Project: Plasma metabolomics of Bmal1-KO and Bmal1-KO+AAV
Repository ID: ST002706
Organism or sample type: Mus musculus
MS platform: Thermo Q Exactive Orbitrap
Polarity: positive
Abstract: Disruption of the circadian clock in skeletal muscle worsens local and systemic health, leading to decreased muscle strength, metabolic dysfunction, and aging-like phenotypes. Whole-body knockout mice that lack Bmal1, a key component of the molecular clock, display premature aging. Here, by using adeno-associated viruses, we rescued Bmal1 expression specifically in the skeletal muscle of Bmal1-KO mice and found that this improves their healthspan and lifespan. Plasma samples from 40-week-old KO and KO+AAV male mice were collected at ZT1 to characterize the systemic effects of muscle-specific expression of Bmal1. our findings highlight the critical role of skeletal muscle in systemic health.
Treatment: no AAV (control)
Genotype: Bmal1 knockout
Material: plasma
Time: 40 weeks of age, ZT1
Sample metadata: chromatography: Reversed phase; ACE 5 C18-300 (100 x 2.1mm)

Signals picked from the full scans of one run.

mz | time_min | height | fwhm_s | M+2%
200.128 | 9.79 | 6.8e5 | 3 | -
161.096 | 9.85 | 1.1e5 | 4 | -
81.521 | 9.86 | 2.8e5 | 3 | -
178.035 | 9.86 | 1.3e5 | 7 | -
200.128 | 9.88 | 7.4e5 | 3 | -
143.106 | 9.88 | 4.5e5 | 4 | -
125.096 | 9.88 | 4.1e5 | 4 | -
81.521 | 9.88 | 3.0e5 | 2 | -
81.521 | 9.90 | 3.2e5 | 1 | -
118.065 | 9.91 | 1.7e5 | 3 | -
185.117 | 9.92 | 3.8e5 | 5 | -
202.143 | 9.92 | 1.3e5 | 6 | -
207.099 | 9.92 | 1.1e5 | 6 | -
111.081 | 9.92 | 3.4e5 | 6 | -
230.174 | 9.92 | 1.2e5 | 5 | -
81.521 | 9.93 | 3.3e5 | 4 | -
167.106 | 9.93 | 2.7e5 | 6 | -
91.028 | 9.93 | 1.4e5 | 205 | -
233.078 | 9.95 | 3.8e5 | 3 | -
211.096 | 9.95 | 1.3e5 | 3 | -
135.080 | 9.95 | 4.2e5 | 3 | -
149.059 | 9.95 | 1.9e5 | 4 | -
107.049 | 9.95 | 1.2e5 | 4 | -
241.179 | 9.96 | 1.1e5 | 3 | -
81.521 | 9.99 | 3.4e5 | 2 | -
215.127 | 9.99 | 1.6e5 | 3 | -
203.127 | 10.02 | 2.6e5 | 3 | -
533.324 | 10.02 | 1.0e5 | 3 | -
122.547 | 10.03 | 6.5e5 | 1 | -
81.521 | 10.03 | 4.2e5 | 4 | -
130.065 | 10.03 | 3.5e5 | 3 | -
95.044 | 10.03 | 1.9e5 | 172 | -
94.546 | 10.03 | 1.6e5 | 70 | -
536.294 | 10.03 | 1.1e5 | 2 | -
175.169 | 10.07 | 1.4e5 | 3 | -
157.158 | 10.08 | 1.1e5 | 3 | -
349.236 | 10.09 | 6.8e5 | 2 | 3
200.200 | 10.11 | 1.1e5 | 3 | -
530.828 | 10.12 | 1.8e5 | 3 | -
293.076 | 10.13 | 2.3e5 | 3 | -
